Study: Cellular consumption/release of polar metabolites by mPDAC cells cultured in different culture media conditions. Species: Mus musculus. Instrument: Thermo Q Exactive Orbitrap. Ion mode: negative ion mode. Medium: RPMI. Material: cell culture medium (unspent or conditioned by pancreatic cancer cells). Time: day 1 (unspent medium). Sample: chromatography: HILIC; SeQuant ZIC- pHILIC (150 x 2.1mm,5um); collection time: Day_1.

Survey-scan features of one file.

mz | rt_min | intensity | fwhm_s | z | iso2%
434.879 | 11.98 | 3.3e4 | 25 | - | -
369.950 | 11.98 | 3.0e4 | 7 | - | -
127.949 | 11.98 | 2.4e4 | 93 | - | -
436.041 | 11.98 | 2.2e4 | 13 | - | -
184.987 | 11.98 | 2.0e4 | 19 | - | -
158.945 | 12.00 | 7.1e4 | 69 | - | -
265.044 | 12.00 | 5.4e4 | 11 | - | -
325.187 | 12.00 | 4.4e4 | 50 | - | -
499.153 | 12.00 | 3.3e4 | 38 | - | -
229.954 | 12.00 | 2.6e4 | 10 | - | -
291.972 | 12.00 | 2.5e4 | 13 | - | -
94.972 | 12.00 | 2.3e4 | 41 | - | -
340.981 | 12.00 | 1.8e4 | 10 | - | -
638.239 | 12.02 | 4.0e4 | 12 | - | -
159.561 | 12.02 | 3.5e4 | 6 | - | -
386.146 | 12.02 | 3.4e4 | 12 | - | -
265.150 | 12.02 | 2.0e4 | 41 | - | -
236.931 | 12.04 | 2.5e4 | 48 | - | -
330.864 | 12.06 | 3.9e4 | 59 | - | -
538.112 | 12.06 | 3.0e4 | 13 | - | -
227.131 | 12.06 | 2.8e4 | 23 | - | -
115.922 | 12.06 | 2.3e4 | 25 | - | -
596.091 | 12.06 | 2.0e4 | 10 | - | -
219.564 | 12.08 | 9.3e4 | 13 | - | -
116.036 | 12.08 | 3.2e4 | 45 | - | -
614.103 | 12.08 | 3.0e4 | 16 | - | -
167.015 | 12.08 | 2.4e4 | 24 | - | -
94.990 | 12.08 | 2.4e4 | 27 | - | -
217.073 | 12.10 | 2.3e4 | 32 | - | -
865.167 | 12.10 | 2.0e4 | 19 | - | -
264.122 | 12.10 | 2.0e4 | 8 | - | -
177.042 | 12.10 | 1.9e4 | 12 | - | -
285.124 | 12.10 | 1.9e4 | 10 | - | -
140.073 | 12.12 | 2.6e4 | 67 | - | -
91.023 | 12.12 | 1.8e4 | 33 | - | -
221.033 | 12.14 | 1.5e5 | 32 | - | -
336.901 | 12.14 | 1.1e5 | 46 | - | -
276.104 | 12.14 | 1.1e5 | 16 | - | -
350.096 | 12.14 | 5.6e4 | 13 | - | -
159.564 | 12.14 | 3.4e4 | 8 | - | -
125.901 | 12.14 | 2.3e4 | 52 | - | -
378.883 | 12.14 | 2.2e4 | 30 | - | -
118.999 | 12.16 | 4.3e4 | 15 | - | -
692.082 | 12.16 | 4.3e4 | 12 | - | -
489.070 | 12.18 | 3.0e4 | 15 | - | -
122.010 | 12.18 | 2.1e4 | 8 | - | -
149.010 | 12.20 | 7.0e4 | 13 | - | -
255.883 | 12.20 | 2.5e4 | 40 | - | -
335.087 | 12.20 | 2.3e4 | 8 | - | -
413.882 | 12.20 | 2.0e4 | 33 | - | -
159.562 | 12.22 | 3.6e4 | 21 | - | -
231.943 | 12.22 | 3.5e4 | 16 | - | -
104.004 | 12.22 | 3.0e4 | 34 | - | -
310.011 | 12.22 | 2.7e4 | 51 | - | -
137.941 | 12.24 | 7.8e4 | 45 | - | -
115.004 | 12.24 | 5.2e4 | 19 | - | -
302.003 | 12.24 | 2.4e4 | 44 | - | -
170.084 | 12.24 | 2.0e4 | 33 | - | -
156.068 | 12.24 | 1.9e4 | 17 | - | -
123.990 | 12.24 | 1.8e4 | 32 | - | -
210.933 | 12.26 | 1.9e5 | 32 | - | -
203.058 | 12.26 | 3.6e4 | 47 | - | -
485.137 | 12.26 | 3.1e4 | 58 | - | -
412.094 | 12.26 | 3.1e4 | 23 | - | -
175.063 | 12.26 | 2.1e4 | 15 | - | -
209.032 | 12.26 | 2.0e4 | 18 | - | -
190.037 | 12.26 | 1.9e4 | 15 | - | -
76.971 | 12.28 | 2.2e5 | 31 | - | -
298.119 | 12.28 | 1.2e5 | 13 | - | -
311.171 | 12.28 | 4.3e4 | 63 | - | -
474.846 | 12.28 | 4.2e4 | 36 | - | -
154.063 | 12.28 | 3.5e4 | 51 | - | -
362.061 | 12.28 | 3.1e4 | 35 | - | -
94.972 | 12.28 | 2.4e4 | 34 | - | -
360.872 | 12.28 | 1.9e4 | 17 | - | -
252.886 | 12.30 | 1.7e5 | 59 | - | -
94.993 | 12.30 | 5.1e4 | 11 | - | -
277.966 | 12.30 | 3.8e4 | 67 | - | -
172.951 | 12.30 | 3.7e4 | 19 | - | -
523.372 | 12.30 | 2.1e4 | 22 | - | -
233.976 | 12.30 | 2.0e4 | 41 | - | -
90.019 | 12.30 | 2.0e4 | 16 | - | -
162.957 | 12.30 | 1.9e4 | 16 | - | -
212.061 | 12.32 | 1.6e5 | 17 | - | -
411.093 | 12.32 | 1.3e5 | 46 | - | -
286.914 | 12.32 | 9.0e4 | 33 | - | -
307.153 | 12.32 | 6.9e4 | 30 | - | -
467.145 | 12.32 | 2.8e4 | 28 | - | -
396.868 | 12.32 | 2.6e4 | 42 | - | -
194.050 | 12.32 | 2.0e4 | 8 | - | -
224.918 | 12.34 | 5.5e4 | 57 | - | -
209.936 | 12.34 | 4.9e4 | 33 | - | -
320.898 | 12.34 | 3.1e4 | 39 | - | -
135.031 | 12.34 | 2.9e4 | 18 | - | -
201.967 | 12.34 | 2.8e4 | 13 | - | -
138.021 | 12.34 | 2.7e4 | 18 | - | -
236.923 | 12.34 | 2.2e4 | 47 | - | -
81.046 | 12.34 | 1.9e4 | 28 | - | -
159.559 | 12.36 | 3.6e4 | 24 | - | -
247.964 | 12.36 | 3.0e4 | 11 | - | -
